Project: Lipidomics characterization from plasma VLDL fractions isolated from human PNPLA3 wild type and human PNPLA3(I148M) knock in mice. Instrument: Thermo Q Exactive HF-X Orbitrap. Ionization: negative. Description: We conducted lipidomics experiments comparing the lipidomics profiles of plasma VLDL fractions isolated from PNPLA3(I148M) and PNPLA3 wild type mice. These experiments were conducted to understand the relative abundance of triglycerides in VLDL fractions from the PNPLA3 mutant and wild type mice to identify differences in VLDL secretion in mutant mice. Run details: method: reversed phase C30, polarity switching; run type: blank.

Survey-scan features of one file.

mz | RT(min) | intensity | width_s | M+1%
484.955 | 15.92 | 1.3e5 | 40 | -
511.437 | 15.92 | 1.2e5 | 41 | -
247.795 | 15.92 | 1.0e5 | 16 | -
353.955 | 15.93 | 1.1e5 | 22 | -
401.088 | 15.93 | 8.9e4 | 6 | -
566.560 | 15.93 | 8.3e4 | 16 | -
342.053 | 15.98 | 1.4e5 | 32 | -
339.905 | 15.99 | 1.1e5 | 30 | -
386.130 | 15.99 | 8.4e4 | 8 | -
369.103 | 16.02 | 9.8e4 | 28 | -
248.937 | 16.04 | 1.4e5 | 4 | -
312.911 | 16.04 | 9.8e4 | 7 | -
1634.948 | 16.04 | 9.6e4 | 16 | -
300.082 | 16.04 | 8.9e4 | 7 | -
498.462 | 16.05 | 2.1e5 | 100 | -
224.852 | 16.05 | 1.6e5 | 17 | -
295.036 | 16.05 | 1.3e5 | 31 | -
230.042 | 16.05 | 8.3e4 | 11 | -
1834.938 | 16.07 | 1.0e5 | 15 | -
756.945 | 16.08 | 1.2e5 | 16 | -
246.977 | 16.08 | 1.0e5 | 9 | -
610.842 | 16.09 | 1.0e5 | 31 | -
414.125 | 16.09 | 1.0e5 | 18 | -
1065.995 | 16.09 | 9.8e4 | 15 | -
288.936 | 16.09 | 9.5e4 | 32 | -
224.999 | 16.09 | 8.6e4 | 11 | -
609.585 | 16.11 | 1.1e5 | 17 | -
362.942 | 16.11 | 1.1e5 | 22 | -
390.871 | 16.12 | 8.3e4 | 9 | -
230.098 | 16.12 | 8.3e4 | 25 | -
229.051 | 16.14 | 1.1e5 | 14 | -
372.127 | 16.14 | 9.6e4 | 12 | -
455.152 | 16.14 | 9.3e4 | 19 | -
249.220 | 16.15 | 1.7e5 | 21 | -
273.120 | 16.15 | 1.1e5 | 5 | -
237.076 | 16.15 | 1.0e5 | 12 | -
248.776 | 16.17 | 1.3e5 | 10 | -
243.060 | 16.17 | 1.3e5 | 25 | -
677.546 | 16.18 | 1.3e5 | 12 | -
1767.953 | 16.18 | 1.1e5 | 18 | -
737.581 | 16.18 | 8.5e4 | 20 | -
609.560 | 16.20 | 2.4e5 | 7 | 40
1007.897 | 16.20 | 8.8e4 | 8 | -
1095.856 | 16.21 | 8.6e4 | 14 | -
610.843 | 16.23 | 1.2e5 | 9 | -
313.047 | 16.23 | 1.0e5 | 24 | -
329.158 | 16.23 | 8.6e4 | 15 | -
301.526 | 16.23 | 8.4e4 | 31 | -
357.153 | 16.24 | 1.2e5 | 33 | -
280.090 | 16.24 | 1.1e5 | 20 | -
472.936 | 16.24 | 1.1e5 | 9 | -
249.439 | 16.24 | 8.7e4 | 9 | -
209.045 | 16.26 | 1.1e5 | 25 | -
690.956 | 16.26 | 9.4e4 | 10 | -
642.807 | 16.26 | 9.4e4 | 37 | -
652.634 | 16.26 | 9.0e4 | 11 | -
1734.945 | 16.27 | 1.2e5 | 33 | -
1834.936 | 16.27 | 9.3e4 | 12 | -
317.097 | 16.27 | 8.8e4 | 12 | -
582.882 | 16.28 | 9.9e4 | 8 | -
346.997 | 16.28 | 9.3e4 | 15 | -
238.008 | 16.30 | 1.3e5 | 9 | -
534.931 | 16.30 | 1.0e5 | 28 | -
607.525 | 16.30 | 9.9e4 | 18 | -
635.556 | 16.31 | 8.7e4 | 5 | -
224.851 | 16.34 | 1.7e5 | 5 | -
282.943 | 16.34 | 1.3e5 | 44 | -
560.876 | 16.34 | 1.2e5 | 10 | -
1467.973 | 16.34 | 1.1e5 | 35 | -
345.983 | 16.34 | 8.8e4 | 18 | -
458.895 | 16.34 | 8.4e4 | 10 | -
594.964 | 16.36 | 1.2e5 | 60 | -
586.838 | 16.36 | 8.6e4 | 10 | -
737.582 | 16.37 | 1.0e5 | 18 | -
399.960 | 16.37 | 9.9e4 | 12 | -
658.820 | 16.37 | 9.1e4 | 15 | -
369.103 | 16.39 | 1.1e5 | 28 | -
695.656 | 16.39 | 9.0e4 | 15 | -
290.119 | 16.40 | 1.2e5 | 52 | -
401.088 | 16.42 | 1.8e5 | 11 | -
384.082 | 16.42 | 1.1e5 | 24 | -
280.090 | 16.42 | 1.0e5 | 11 | -
313.072 | 16.43 | 1.2e5 | 7 | -
505.115 | 16.43 | 1.1e5 | 5 | -
616.870 | 16.43 | 9.6e4 | 21 | -
230.041 | 16.43 | 9.1e4 | 25 | -
1095.855 | 16.45 | 1.0e5 | 10 | -
355.087 | 16.45 | 8.9e4 | 11 | -
640.810 | 16.46 | 1.0e5 | 87 | -
204.940 | 16.46 | 1.0e5 | 53 | -
231.110 | 16.46 | 9.8e4 | 17 | -
609.586 | 16.46 | 9.1e4 | 12 | -
582.557 | 16.47 | 1.0e5 | 17 | -
224.851 | 16.49 | 1.9e5 | 6 | -
248.776 | 16.49 | 1.6e5 | 9 | -
249.174 | 16.49 | 1.3e5 | 18 | -
641.461 | 16.49 | 1.0e5 | 13 | -
540.924 | 16.49 | 8.6e4 | 7 | -
580.577 | 16.49 | 8.2e4 | 6 | -
1065.995 | 16.52 | 1.0e5 | 6 | -
493.463 | 16.52 | 1.0e5 | 11 | -
1767.954 | 16.52 | 9.9e4 | 17 | -
288.936 | 16.53 | 9.9e4 | 12 | -
243.061 | 16.53 | 9.4e4 | 13 | -
457.167 | 16.55 | 9.0e4 | 4 | -
239.903 | 16.55 | 8.7e4 | 24 | -
335.052 | 16.55 | 8.6e4 | 18 | -
248.937 | 16.56 | 1.6e5 | 9 | -
456.898 | 16.56 | 8.9e4 | 10 | -
357.116 | 16.56 | 8.6e4 | 8 | -
756.946 | 16.58 | 1.5e5 | 59 | -
471.943 | 16.58 | 1.2e5 | 58 | -
209.045 | 16.59 | 1.4e5 | 5 | -
772.958 | 16.59 | 1.3e5 | 70 | -
384.082 | 16.59 | 1.0e5 | 15 | -
208.073 | 16.59 | 9.6e4 | 8 | -
300.082 | 16.59 | 8.9e4 | 24 | -
1834.940 | 16.61 | 1.0e5 | 9 | -
248.829 | 16.62 | 1.3e5 | 68 | -
325.956 | 16.62 | 1.1e5 | 7 | -
727.648 | 16.62 | 1.0e5 | 6 | -
1634.950 | 16.63 | 9.5e4 | 49 | -
744.956 | 16.63 | 9.1e4 | 11 | -
414.125 | 16.65 | 8.6e4 | 5 | -
372.127 | 16.66 | 9.6e4 | 18 | -
454.436 | 16.68 | 1.9e5 | 44 | -
582.536 | 16.68 | 1.0e5 | 18 | -
513.478 | 16.68 | 1.0e5 | 30 | -
1095.854 | 16.69 | 1.3e5 | 21 | -
1534.962 | 16.69 | 1.0e5 | 10 | -
607.526 | 16.69 | 9.4e4 | 5 | -
838.948 | 16.71 | 1.7e5 | 94 | -
385.939 | 16.71 | 1.0e5 | 9 | -
236.106 | 16.71 | 9.8e4 | 24 | -
231.110 | 16.72 | 9.1e4 | 7 | -
653.609 | 16.72 | 9.0e4 | 12 | -
634.881 | 16.72 | 8.9e4 | 8 | -
534.931 | 16.72 | 8.8e4 | 20 | -
248.949 | 16.74 | 2.7e5 | 24 | -
1933.929 | 16.74 | 1.3e5 | 31 | -
500.906 | 16.74 | 1.0e5 | 52 | -
369.103 | 16.74 | 1.0e5 | 30 | -
763.606 | 16.74 | 9.6e4 | 14 | -
313.047 | 16.74 | 9.3e4 | 5 | -
649.589 | 16.74 | 8.8e4 | 6 | -
249.117 | 16.77 | 1.2e5 | 76 | -
582.558 | 16.77 | 1.1e5 | 24 | -
723.688 | 16.77 | 9.4e4 | 11 | -
248.826 | 16.78 | 1.0e5 | 11 | -
582.882 | 16.78 | 8.3e4 | 10 | -
1767.953 | 16.79 | 1.2e5 | 16 | -
239.129 | 16.81 | 1.1e5 | 23 | -
246.978 | 16.81 | 1.1e5 | 42 | -
429.357 | 16.81 | 8.6e4 | 22 | -
470.914 | 16.82 | 8.6e4 | 9 | -
216.118 | 16.84 | 1.3e5 | 7 | -
317.097 | 16.84 | 1.2e5 | 31 | -
472.936 | 16.84 | 1.1e5 | 29 | -
521.495 | 16.84 | 1.0e5 | 17 | -
659.467 | 16.84 | 1.0e5 | 23 | -
386.130 | 16.84 | 9.5e4 | 14 | -
694.958 | 16.84 | 8.4e4 | 10 | -
224.848 | 16.85 | 1.7e5 | 15 | -
411.385 | 16.85 | 1.2e5 | 20 | -
590.898 | 16.85 | 1.1e5 | 10 | -
355.087 | 16.85 | 1.1e5 | 19 | -
710.650 | 16.85 | 1.0e5 | 13 | -
597.571 | 16.85 | 8.7e4 | 9 | -
259.936 | 16.87 | 2.1e5 | 40 | -
396.892 | 16.87 | 1.4e5 | 51 | -
237.076 | 16.87 | 1.1e5 | 23 | -
218.078 | 16.87 | 9.4e4 | 9 | -
509.440 | 16.87 | 8.4e4 | 9 | -
249.023 | 16.88 | 1.9e5 | 114 | -
1405.946 | 16.88 | 1.0e5 | 12 | -
249.173 | 16.88 | 9.3e4 | 11 | -
1065.995 | 16.88 | 9.2e4 | 7 | -
1734.948 | 16.88 | 9.1e4 | 10 | -
697.524 | 16.88 | 8.5e4 | 9 | -
249.015 | 16.90 | 1.5e5 | 9 | -
582.536 | 16.90 | 1.3e5 | 10 | -
248.776 | 16.90 | 1.2e5 | 8 | -
345.983 | 16.90 | 1.1e5 | 51 | -
243.061 | 16.90 | 8.6e4 | 12 | -
637.617 | 16.91 | 1.0e5 | 9 | -
238.008 | 16.91 | 1.0e5 | 44 | -
249.120 | 16.91 | 1.0e5 | 15 | -
514.921 | 16.91 | 9.5e4 | 22 | -
1029.873 | 16.93 | 1.5e5 | 37 | -
550.945 | 16.93 | 1.3e5 | 38 | -
339.904 | 16.93 | 9.5e4 | 11 | -
610.843 | 16.94 | 1.2e5 | 34 | -
641.599 | 16.94 | 1.1e5 | 4 | -
427.972 | 16.94 | 1.1e5 | 50 | -
236.106 | 16.94 | 1.1e5 | 7 | -
539.486 | 16.94 | 1.1e5 | 37 | -
658.820 | 16.94 | 1.0e5 | 10 | -
346.998 | 16.94 | 9.4e4 | 10 | -
543.489 | 16.94 | 8.2e4 | 5 | -
203.021 | 16.96 | 1.3e5 | 59 | -
